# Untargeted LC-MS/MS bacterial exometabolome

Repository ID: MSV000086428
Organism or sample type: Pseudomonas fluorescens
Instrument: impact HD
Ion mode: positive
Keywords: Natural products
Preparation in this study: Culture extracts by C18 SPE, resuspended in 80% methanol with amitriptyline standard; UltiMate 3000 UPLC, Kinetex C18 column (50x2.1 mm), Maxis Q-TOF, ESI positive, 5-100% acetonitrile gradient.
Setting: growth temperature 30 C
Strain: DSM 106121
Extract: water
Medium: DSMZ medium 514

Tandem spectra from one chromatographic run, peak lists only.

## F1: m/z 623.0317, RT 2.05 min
Peak m/z, rel_int
331.9384, 8
351.9452, 6
353.9409, 4
393.9601, 14
413.9676, 11
415.9622, 11
455.9806, 15
457.9766, 4
475.9870, 19
477.9832, 30
540.0029, 82
541.0056, 10
558.0147, 27
559.0164, 4
623.0317, 100

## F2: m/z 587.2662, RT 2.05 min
Peak m/z, rel_int
70.0134, 29
127.0465, 24
155.0473, 28
159.0430, 9
169.0293, 9
171.0454, 17
187.0422, 11
187.0773, 33
189.0592, 13
199.0800, 44
227.0777, 100
228.0818, 16
238.0977, 8
244.1065, 13
245.0903, 14
256.1089, 9
266.0927, 57
267.0965, 9
284.1054, 71
285.1083, 17
286.1207, 36
304.1333, 14
367.1484, 29
368.1573, 12
383.1821, 35
385.1610, 11
395.1458, 43
401.1941, 87
402.1928, 16
413.1540, 12
434.1593, 10
452.1707, 27
458.2192, 16
470.1842, 11
569.2588, 9
587.2652, 27

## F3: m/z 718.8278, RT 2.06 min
Peak m/z, rel_int
70.0134, 9
129.0284, 10
169.0666, 12
171.0444, 19
244.1069, 78
299.1198, 9
357.1225, 8
399.6653, 11
414.1894, 50
415.1907, 13
430.2157, 13
432.1631, 10
448.1871, 20
448.6949, 17
511.2485, 54
512.2314, 16
533.2303, 19
533.7308, 12
568.2711, 9
568.7551, 11
569.2487, 8
597.2581, 7
617.2720, 11
617.7792, 13
622.0240, 12
628.2753, 19
629.2745, 11
644.0103, 7
645.7901, 8
654.7972, 100
655.2963, 57
655.8007, 25
681.3243, 42
682.3248, 23
717.2606, 16
718.8305, 36

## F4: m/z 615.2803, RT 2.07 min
Peak m/z, rel_int
70.0128, 5
84.0326, 3
86.0115, 3
86.0486, 4
129.0632, 13
143.0453, 4
150.0230, 8
171.0448, 31
171.0814, 4
173.0247, 7
181.0666, 4
195.0842, 3
203.1120, 6
209.0661, 7
222.0986, 7
240.1107, 15
244.0710, 4
247.0889, 100
248.0918, 13
249.0871, 5
256.1448, 13
260.1404, 3
284.1420, 19
286.1219, 5
341.1675, 3
351.1534, 12
358.1319, 4
369.1642, 19
370.1676, 4
373.1970, 39
374.2002, 7
414.1535, 7
466.2230, 4
499.2493, 5
527.2412, 7
615.2801, 26

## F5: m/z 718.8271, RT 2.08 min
Peak m/z, rel_int
86.0113, 9
129.0282, 11
171.0458, 23
244.1067, 100
245.1136, 12
286.1172, 19
301.1327, 18
339.1518, 13
399.6623, 15
400.1682, 15
414.1913, 49
415.1907, 17
430.2170, 9
438.1942, 10
448.1960, 14
498.2280, 11
511.2472, 67
512.2393, 31
533.2344, 15
568.2697, 9
569.2585, 17
617.2798, 17
617.7846, 12
622.0330, 15
628.2674, 36
629.2699, 9
645.7922, 10
646.2798, 11
654.7943, 98
655.2977, 77
655.8005, 30
681.3195, 72
682.3215, 35
683.3347, 11
717.2542, 10
718.8275, 71

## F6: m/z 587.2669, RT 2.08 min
Peak m/z, rel_int
70.0129, 43
127.0471, 23
155.0478, 40
159.0436, 9
169.0306, 9
171.0453, 9
175.0776, 9
187.0440, 25
187.0782, 28
189.0563, 21
199.0802, 51
200.0853, 11
227.0790, 100
238.0941, 19
244.1057, 9
245.0910, 12
256.1083, 12
266.0936, 56
284.1053, 58
285.1090, 17
286.1208, 24
302.1215, 10
304.1317, 10
367.1484, 26
383.1803, 23
395.1483, 33
401.1922, 84
402.1946, 25
413.1597, 15
414.1650, 9
452.1702, 17
458.2180, 26
470.1807, 8
558.0137, 10
569.2561, 10
587.2672, 25

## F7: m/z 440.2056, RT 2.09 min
Peak m/z, rel_int
70.0130, 43
102.0112, 3
113.0292, 3
120.0408, 4
127.0478, 11
140.0442, 3
143.0420, 4
147.0423, 12
148.0275, 3
151.0531, 3
155.0457, 5
156.0418, 5
169.0285, 11
169.1017, 100
170.1057, 15
173.0954, 3
183.0469, 12
189.0593, 7
197.1003, 10
220.0820, 4
226.0991, 5
227.0791, 4
238.0914, 11
239.0995, 4
244.1098, 6
266.0929, 75
267.0946, 10
268.0960, 3
272.1385, 7
273.1392, 4
319.0440, 6
326.1594, 4
329.1714, 4
337.1732, 44
338.1727, 6
427.1577, 3

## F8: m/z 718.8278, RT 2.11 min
Peak m/z, rel_int
129.0274, 12
169.0658, 12
244.1060, 89
245.1114, 8
268.1080, 11
300.1018, 8
301.1342, 14
399.6656, 11
414.1912, 50
415.1904, 10
430.2180, 10
448.1930, 27
448.6901, 11
504.7228, 9
511.2457, 58
512.2435, 15
512.7200, 8
533.2339, 41
533.7333, 11
568.2763, 10
568.7484, 16
569.2640, 9
617.2745, 18
617.7761, 12
622.0295, 8
628.2682, 28
629.2726, 9
645.7898, 15
646.2898, 13
654.7952, 100
655.2982, 62
655.7982, 29
681.3202, 76
682.3198, 21
717.2559, 10
718.8295, 53

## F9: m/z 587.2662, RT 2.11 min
Peak m/z, rel_int
70.0124, 34
102.0113, 9
118.0433, 11
127.0472, 26
148.0231, 9
155.0476, 33
169.0264, 15
171.0455, 10
187.0418, 21
187.0791, 24
189.0572, 22
199.0795, 54
227.0780, 100
228.0780, 11
244.1074, 14
245.0907, 9
266.0925, 58
284.1063, 70
285.1094, 12
286.1220, 25
341.1316, 18
367.1508, 20
383.1807, 26
385.1566, 14
395.1458, 27
401.1940, 79
402.1948, 17
413.1575, 12
434.1612, 9
440.2004, 11
452.1687, 24
453.1815, 11
458.2130, 12
558.0127, 12
569.2578, 15
587.2633, 25

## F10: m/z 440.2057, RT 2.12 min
Peak m/z, rel_int
70.0129, 60
83.9953, 9
84.0330, 4
86.0130, 4
86.0479, 6
127.0469, 8
129.0640, 7
141.0280, 9
144.0072, 8
145.0157, 4
155.0460, 15
159.0428, 4
167.0116, 4
169.0300, 13
169.1011, 100
170.1051, 16
171.0410, 5
183.0484, 15
189.0564, 4
197.1011, 26
198.1060, 4
215.1170, 4
226.1286, 4
232.1222, 4
238.0951, 18
244.1061, 10
247.0998, 4
256.1357, 4
266.0926, 54
267.0963, 13
272.1410, 19
310.0900, 5
329.1669, 4
337.1765, 43
338.1752, 9
370.1071, 4

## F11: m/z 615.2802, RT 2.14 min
Peak m/z, rel_int
70.0131, 5
129.0631, 10
150.0232, 11
171.0446, 13
173.0240, 3
181.0666, 5
195.0836, 3
203.1118, 2
209.0654, 7
222.0984, 6
240.1113, 14
241.1143, 3
247.0892, 100
248.0921, 14
249.0883, 4
256.1448, 6
284.1416, 8
286.1214, 4
318.1144, 3
323.1560, 2
341.1681, 2
351.1533, 11
352.1550, 3
358.1301, 3
369.1650, 18
370.1667, 4
373.1965, 17
374.1996, 3
376.1422, 3
414.1524, 3
466.2237, 5
499.2478, 2
527.2407, 3
597.2687, 2
615.2812, 25

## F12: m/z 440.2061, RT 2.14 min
Peak m/z, rel_int
70.0131, 33
83.9969, 11
102.0115, 4
110.0285, 6
116.0282, 6
127.0448, 5
136.0087, 5
144.0071, 6
147.0401, 12
155.0447, 13
169.0312, 14
169.0620, 5
169.1019, 100
170.1062, 16
175.0809, 7
183.0493, 23
197.0981, 13
209.0313, 5
215.1116, 6
227.0774, 10
238.0962, 15
239.0991, 9
240.0743, 5
244.1085, 10
264.0801, 6
265.0614, 5
266.0925, 57
267.0970, 11
272.1380, 11
300.0809, 5
319.0483, 4
337.1729, 67
338.1802, 10
339.1810, 5
367.1295, 5
437.1844, 5

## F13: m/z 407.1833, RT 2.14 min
Peak m/z, rel_int
84.0316, 3
86.0118, 43
86.0458, 2
87.0142, 4
103.0101, 4
114.0115, 3
118.0460, 2
120.0398, 37
121.0427, 6
127.0464, 2
129.0633, 11
130.0140, 2
134.0068, 2
143.0453, 30
147.0413, 5
171.0449, 28
172.0460, 8
189.0549, 3
233.1059, 6
242.0885, 3
260.1033, 100
261.1051, 19
407.1812, 9

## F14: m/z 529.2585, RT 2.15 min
Peak m/z, rel_int
70.0124, 19
86.0125, 23
86.0471, 10
127.0474, 61
128.0522, 7
141.0661, 20
143.0454, 11
147.0396, 6
155.0475, 90
156.0509, 15
159.0431, 8
169.0666, 21
171.0455, 28
189.0591, 10
198.0964, 12
201.0957, 55
202.0963, 10
226.0940, 51
227.1129, 8
229.0952, 12
244.1066, 100
245.1075, 13
268.1107, 10
272.1021, 8
283.1197, 8
286.1230, 8
296.1414, 12
301.1333, 59
302.1345, 9
311.1564, 12
339.1537, 17
343.1430, 11
361.1611, 13
414.1890, 45
424.2080, 7
527.2786, 27

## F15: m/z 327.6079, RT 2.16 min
Peak m/z, rel_int
70.0128, 14
83.9952, 5
84.0330, 14
104.0073, 11
129.0655, 13
141.0689, 5
149.0253, 8
151.0146, 9
166.0319, 5
181.0668, 27
197.1003, 5
199.0793, 11
200.0252, 6
209.0650, 9
229.1301, 100
230.1326, 16
232.0355, 6
239.0603, 6
244.0729, 8
248.0748, 12
253.0589, 5
256.0865, 7
269.0832, 7
270.0933, 23
283.0367, 8
283.0830, 8
291.0991, 7
292.0848, 8
295.0869, 7
297.0547, 5
303.1027, 5
304.0906, 9
305.0711, 8
315.0825, 5
319.0678, 5

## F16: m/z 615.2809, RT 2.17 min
Peak m/z, rel_int
70.0130, 5
129.0634, 13
150.0231, 10
171.0449, 9
173.0240, 2
181.0668, 6
195.0846, 2
203.1116, 2
209.0655, 8
222.0996, 7
240.1111, 17
241.1149, 3
247.0891, 100
248.0917, 13
249.0874, 5
256.1467, 2
284.1421, 5
286.1217, 5
318.1140, 5
323.1576, 3
333.1418, 2
341.1681, 2
351.1535, 12
352.1540, 2
358.1299, 4
369.1647, 19
370.1667, 5
373.1970, 12
374.1990, 2
376.1438, 2
414.1545, 2
466.2237, 4
615.2802, 23

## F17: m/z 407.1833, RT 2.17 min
Peak m/z, rel_int
70.0133, 3
86.0124, 28
86.0485, 4
87.0149, 4
102.0105, 5
103.0111, 3
114.0128, 6
120.0395, 43
121.0425, 4
129.0640, 8
136.0385, 3
142.0141, 3
143.0449, 25
147.0421, 14
155.0476, 3
157.0252, 2
166.0514, 3
171.0450, 31
172.0492, 4
173.0617, 2
189.0592, 3
199.0390, 2
214.1015, 4
226.0985, 2
233.1061, 7
234.1060, 2
242.0961, 2
260.1035, 100
261.1050, 19
270.0886, 2
318.1283, 3
341.1245, 2
369.1275, 4
407.1816, 4

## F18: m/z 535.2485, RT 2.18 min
Peak m/z, rel_int
86.0123, 29
102.0120, 4
115.0453, 5
120.0404, 40
121.0431, 4
129.0269, 5
129.0629, 5
143.0449, 30
147.0396, 10
155.0476, 10
171.0447, 81
172.0472, 7
200.0737, 6
214.0933, 18
218.0876, 10
226.0958, 4
233.1052, 21
234.1074, 4
242.0906, 100
243.0977, 8
261.1043, 22
275.1194, 4
285.1376, 17
313.1355, 44
314.1378, 7
318.1298, 25
319.1312, 4
361.1740, 18
362.1760, 7
388.1720, 50
389.1744, 29
432.2164, 7
455.2280, 5
460.2142, 8
497.2793, 8
535.2491, 20

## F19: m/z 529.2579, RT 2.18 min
Peak m/z, rel_int
70.0124, 15
86.0127, 14
86.0487, 6
127.0472, 32
141.0655, 15
143.0456, 8
147.0420, 7
155.0476, 54
169.0646, 23
171.0453, 21
173.0607, 7
187.0793, 7
191.0692, 6
198.0967, 6
199.1175, 8
201.0963, 28
226.0943, 34
227.1137, 11
229.0950, 12
230.0893, 5
244.1064, 100
245.1057, 7
268.1092, 9
272.1020, 7
284.1064, 8
286.1207, 6
301.1337, 46
302.1380, 9
311.1555, 13
312.1542, 6
339.1529, 12
343.1488, 7
361.1592, 11
414.1907, 36
415.1920, 7
527.2814, 21

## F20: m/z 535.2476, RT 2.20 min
Peak m/z, rel_int
70.0125, 5
86.0121, 19
120.0401, 31
129.0256, 4
143.0440, 20
147.0411, 20
155.0472, 5
171.0452, 71
172.0478, 8
199.0791, 4
200.0766, 6
214.0942, 18
215.0964, 5
218.0889, 8
233.1050, 18
234.1079, 5
242.0912, 100
243.0939, 12
244.1062, 6
259.1258, 4
261.1007, 17
262.1054, 6
275.1159, 5
285.1373, 20
313.1348, 43
314.1366, 8
318.1288, 32
319.1295, 4
361.1772, 19
362.1821, 8
388.1708, 58
389.1725, 28
390.1765, 6
432.2137, 8
460.2153, 9
535.2490, 32

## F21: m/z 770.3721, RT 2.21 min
Peak m/z, rel_int
127.0464, 6
147.0416, 7
155.0471, 14
171.0442, 18
187.0774, 43
188.0755, 24
189.0588, 13
242.0914, 74
243.0946, 14
244.1058, 48
245.1082, 9
259.1199, 11
286.1217, 15
299.1158, 10
313.1718, 45
318.1155, 7
341.1684, 46
342.1728, 7
343.1843, 17
344.1854, 7
357.1661, 7
370.1968, 14
371.1446, 7
398.1946, 27
400.1750, 9
428.1697, 38
429.1720, 9
499.2477, 14
509.2303, 8
527.2429, 70
528.2471, 19
556.2648, 9
584.2997, 100
585.3047, 34
767.3440, 13
770.3759, 37

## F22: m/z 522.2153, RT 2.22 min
Peak m/z, rel_int
84.0322, 2
86.0117, 28
120.0401, 21
127.0476, 4
129.0284, 3
129.0640, 3
130.0118, 4
131.0441, 3
143.0456, 20
148.0262, 6
155.0480, 5
159.0403, 4
171.0444, 49
172.0490, 4
177.0711, 17
178.0778, 3
187.0419, 5
187.0771, 3
189.0570, 6
205.0556, 23
206.0581, 3
242.0959, 3
244.1033, 6
272.1076, 3
300.1015, 3
301.1027, 2
301.1345, 3
318.1134, 100
319.1191, 13
375.1431, 3
414.1853, 5
519.2222, 3
520.2325, 2
522.2203, 3

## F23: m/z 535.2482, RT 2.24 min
Peak m/z, rel_int
70.0138, 5
86.0115, 17
102.0101, 6
115.0453, 9
120.0402, 29
127.0461, 4
129.0636, 11
143.0443, 33
147.0415, 14
155.0466, 8
171.0445, 62
172.0477, 7
200.0771, 8
201.0566, 5
214.0924, 20
218.0852, 8
233.1059, 18
242.0910, 100
243.0942, 9
244.1062, 6
261.1007, 24
262.1032, 5
275.1133, 8
285.1360, 19
313.1360, 34
314.1387, 7
318.1279, 26
319.1366, 6
361.1764, 19
362.1887, 5
388.1726, 57
389.1732, 27
390.1797, 6
432.2171, 11
460.2088, 8
535.2486, 26

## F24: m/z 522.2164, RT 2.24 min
Peak m/z, rel_int
86.0118, 26
120.0403, 17
127.0480, 3
129.0629, 4
143.0454, 20
144.0503, 2
148.0243, 7
155.0468, 2
170.0148, 2
171.0443, 34
172.0467, 3
177.0708, 21
178.0730, 2
187.0434, 4
189.0591, 4
205.0552, 19
226.0927, 2
244.1057, 3
300.1034, 4
318.1147, 100
319.1182, 15
336.1413, 2

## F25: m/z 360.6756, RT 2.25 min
Peak m/z, rel_int
83.9956, 12
84.0318, 16
86.0485, 12
92.9982, 6
104.9884, 18
110.0288, 100
116.0294, 61
117.0312, 5
129.0632, 74
132.0625, 5
139.0130, 9
156.0414, 14
163.0425, 26
164.0458, 6
166.0294, 10
176.0865, 20
181.0326, 7
197.1008, 7
207.1265, 8
209.0300, 10
221.1170, 5
223.1259, 7
226.0968, 9
235.0965, 15
244.1101, 9
251.1281, 15
253.1068, 9
289.1394, 14
312.1490, 5
317.0831, 9
336.1521, 5
337.1384, 5
338.1366, 5
351.2367, 6
355.1494, 10
360.6776, 8

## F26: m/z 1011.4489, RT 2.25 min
Peak m/z, rel_int
226.0941, 4
244.1050, 15
245.1154, 3
268.1195, 2
318.1195, 5
339.1555, 10
357.1683, 3
396.1781, 4
454.1859, 10
455.1850, 2
467.2226, 12
468.2241, 5
543.2015, 4
545.2134, 9
582.2496, 6
583.2490, 3
615.2773, 5
616.2629, 4
638.2751, 2
639.2709, 6
640.2614, 12
641.2640, 6
644.2749, 2
697.2853, 3
750.3115, 9
751.3168, 4
768.3184, 44
769.3195, 18
770.3222, 5
786.3314, 10
865.3658, 4
883.3862, 38
884.3903, 19
885.3956, 6
940.4097, 4
1011.4473, 100

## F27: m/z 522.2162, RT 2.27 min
Peak m/z, rel_int
86.0122, 22
120.0402, 17
129.0641, 3
143.0452, 21
144.0496, 2
148.0253, 6
171.0451, 34
172.0481, 3
177.0716, 18
178.0744, 2
187.0420, 4
189.0585, 3
205.0545, 18
244.1061, 3
300.1007, 5
318.1140, 100
319.1166, 16
320.1197, 2

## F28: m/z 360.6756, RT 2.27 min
Peak m/z, rel_int
70.0136, 13
83.0098, 5
83.9961, 15
84.0321, 20
86.0477, 22
102.0114, 8
104.9902, 10
110.0285, 100
111.0310, 8
116.0295, 56
129.0269, 8
129.0634, 88
130.0659, 5
156.0421, 19
163.0426, 24
166.0292, 14
176.0878, 22
181.0307, 22
197.1004, 21
199.0427, 6
199.0812, 6
207.1251, 9
215.1122, 23
223.1321, 7
226.0933, 18
227.0439, 8
235.0966, 14
244.1050, 14
251.1291, 19
253.1080, 13
289.1406, 9
337.1380, 15
338.1355, 7
351.2350, 9
355.1556, 13
360.6729, 6

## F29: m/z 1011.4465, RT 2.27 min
Peak m/z, rel_int
155.0463, 4
226.0955, 5
244.1084, 16
285.1378, 3
318.1141, 7
339.1527, 4
373.1615, 3
396.1804, 3
454.1840, 7
467.2201, 6
468.2163, 3
511.2151, 3
543.1989, 3
544.1982, 4
545.2164, 9
582.2451, 7
583.2514, 3
615.2758, 3
621.2603, 3
639.2680, 4
640.2612, 14
641.2605, 3
740.3265, 4
750.3076, 8
768.3199, 44
769.3239, 20
770.3318, 5
786.3289, 7
787.3364, 3
865.3737, 3
883.3879, 35
884.3914, 16
885.3979, 3
993.4287, 6
994.4348, 4
1011.4484, 100

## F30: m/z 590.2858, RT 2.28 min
Peak m/z, rel_int
70.0128, 39
127.0469, 20
145.0246, 20
155.0477, 61
171.0455, 15
187.0782, 19
189.0586, 25
199.0805, 62
224.0789, 14
227.0786, 89
228.0825, 15
242.0906, 58
266.0919, 15
284.1060, 65
301.1677, 23
318.1177, 13
325.1354, 32
341.1344, 12
343.1472, 18
353.1325, 12
371.1443, 28
383.1790, 15
410.1582, 24
414.2264, 34
428.1685, 45
509.2459, 21
511.2812, 57
512.2869, 23
518.2582, 100
518.7573, 56
519.2607, 16
546.7720, 20
547.2668, 23
568.3051, 46
569.3076, 16
590.2860, 52

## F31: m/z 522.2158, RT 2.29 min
Peak m/z, rel_int
86.0117, 30
87.0155, 2
120.0405, 20
130.0115, 2
143.0450, 25
148.0248, 6
171.0450, 35
172.0482, 4
177.0710, 20
178.0740, 2
187.0414, 3
189.0576, 3
205.0552, 20
272.1041, 2
300.1018, 6
318.1141, 100
319.1178, 16
320.1176, 3

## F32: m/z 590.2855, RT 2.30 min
Peak m/z, rel_int
70.0126, 38
102.0116, 14
127.0464, 29
155.0474, 55
171.0455, 17
187.0419, 14
187.0779, 17
199.0803, 62
215.1125, 14
224.0789, 15
227.0783, 68
242.0903, 44
244.1440, 25
266.0946, 15
284.1058, 65
318.1103, 19
325.1336, 19
341.1323, 14
343.1485, 26
344.1668, 20
353.1310, 14
371.1426, 33
372.1130, 16
388.1751, 18
410.1570, 24
414.2231, 33
428.1697, 31
509.2452, 19
511.2857, 54
518.2567, 100
518.7582, 71
519.2575, 18
546.7687, 17
568.3068, 44
569.3071, 19
590.2828, 58

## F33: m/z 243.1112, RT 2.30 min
Peak m/z, rel_int
71.8993, 4
83.9954, 100
84.9967, 5
86.0489, 80
87.0518, 6
98.9302, 45
110.0268, 6
113.0662, 8
116.9444, 20
120.9395, 6
124.0492, 4
129.0279, 15
132.0643, 18
134.9584, 13
136.9914, 5
139.9647, 6
141.0647, 5
152.0736, 5
152.9721, 15
156.9946, 5
157.9802, 5
160.0098, 4
160.9988, 4
169.1035, 5
182.9746, 5
197.1009, 34
200.9878, 4

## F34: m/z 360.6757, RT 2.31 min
Peak m/z, rel_int
70.0125, 17
83.9960, 12
84.0322, 17
86.0477, 25
102.0115, 12
104.9891, 10
110.0288, 100
111.0317, 9
116.0292, 59
129.0253, 9
129.0630, 93
130.0667, 5
139.0129, 7
155.0476, 8
156.0430, 10
163.0420, 28
164.0444, 6
166.0284, 14
170.0870, 7
176.0858, 19
181.0292, 10
197.1009, 29
215.1140, 50
223.1302, 8
226.0947, 19
234.1004, 6
235.0966, 18
244.1064, 8
251.1301, 12
253.1035, 7
289.1396, 14
317.0880, 6
319.1240, 6
337.1385, 9
355.1473, 14
360.6771, 11

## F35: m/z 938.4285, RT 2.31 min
Peak m/z, rel_int
127.0471, 3
171.0430, 7
189.0569, 7
215.1127, 6
268.1053, 6
284.1056, 4
286.1200, 3
315.1479, 5
318.1123, 11
438.1881, 7
442.2228, 8
443.2254, 4
454.1880, 10
455.1885, 5
477.1904, 4
485.2276, 7
486.2307, 5
499.2498, 4
544.1964, 3
582.2863, 47
583.2902, 11
584.2866, 4
596.2710, 3
606.2874, 5
624.2602, 7
639.3110, 5
640.3065, 4
683.3409, 4
698.3318, 5
752.3591, 94
753.3632, 30
754.3681, 9
792.3505, 5
920.4130, 3
936.4438, 4
938.4299, 100

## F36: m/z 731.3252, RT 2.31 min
Peak m/z, rel_int
70.0126, 15
127.0483, 23
132.0380, 12
155.0475, 22
171.0451, 18
187.0435, 14
189.0582, 21
203.0753, 39
215.1128, 14
226.0569, 13
227.0789, 25
229.1314, 21
243.0874, 23
244.1068, 12
260.1044, 10
284.1061, 31
286.1231, 30
300.1003, 13
318.1152, 26
341.1321, 14
372.1391, 21
373.1601, 100
374.1594, 17
401.1913, 62
402.1964, 16
428.1731, 10
458.2185, 53
459.2192, 11
500.2031, 23
543.2714, 11
557.2234, 15
587.2672, 13
713.3164, 14
728.3380, 16
729.3366, 21
731.3265, 60

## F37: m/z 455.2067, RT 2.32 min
Peak m/z, rel_int
70.0127, 16
83.9960, 9
102.0107, 4
129.0287, 3
155.0474, 2
167.0498, 10
169.1016, 7
171.0461, 3
173.0606, 4
195.0484, 7
213.0607, 8
215.1135, 100
216.1171, 13
241.0600, 4
270.1245, 2

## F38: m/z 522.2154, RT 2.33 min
Peak m/z, rel_int
70.0130, 3
86.0125, 31
86.0478, 4
101.0248, 2
102.0106, 3
120.0406, 19
121.0432, 3
127.0460, 4
129.0638, 6
130.0123, 5
143.0457, 26
144.0489, 2
148.0256, 8
155.0471, 6
159.0428, 4
170.0148, 3
171.0446, 42
172.0477, 2
177.0714, 19
187.0426, 3
189.0594, 4
205.0562, 21
206.0580, 3
215.1136, 4
226.0944, 3
242.0903, 3
244.1056, 3
300.1026, 6
318.1143, 100
319.1163, 15
320.1107, 2
373.1649, 2
520.2308, 3

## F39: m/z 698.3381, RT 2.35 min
Peak m/z, rel_int
70.0124, 7
86.0119, 5
127.0469, 16
129.0620, 4
143.0444, 4
155.0473, 27
171.0454, 17
187.0782, 7
189.0573, 6
199.1167, 6
211.0807, 3
215.1136, 37
216.1167, 5
227.1148, 10
244.1071, 5
268.1096, 13
284.1407, 6
288.1379, 15
300.1021, 4
318.1139, 24
319.1121, 4
353.2083, 4
381.2036, 7
415.1735, 69
416.1775, 14
438.1928, 3
455.2051, 4
472.1980, 21
473.2024, 6
480.2052, 4
493.1561, 4
513.2623, 3
585.2512, 42
586.2528, 15
627.2899, 6
698.3389, 100

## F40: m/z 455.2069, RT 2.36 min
Peak m/z, rel_int
70.0128, 16
83.9960, 6
102.0112, 3
167.0497, 8
169.1018, 7
173.0607, 2
195.0482, 7
213.0617, 7
215.1138, 100
216.1170, 12
241.0590, 4
292.1121, 3
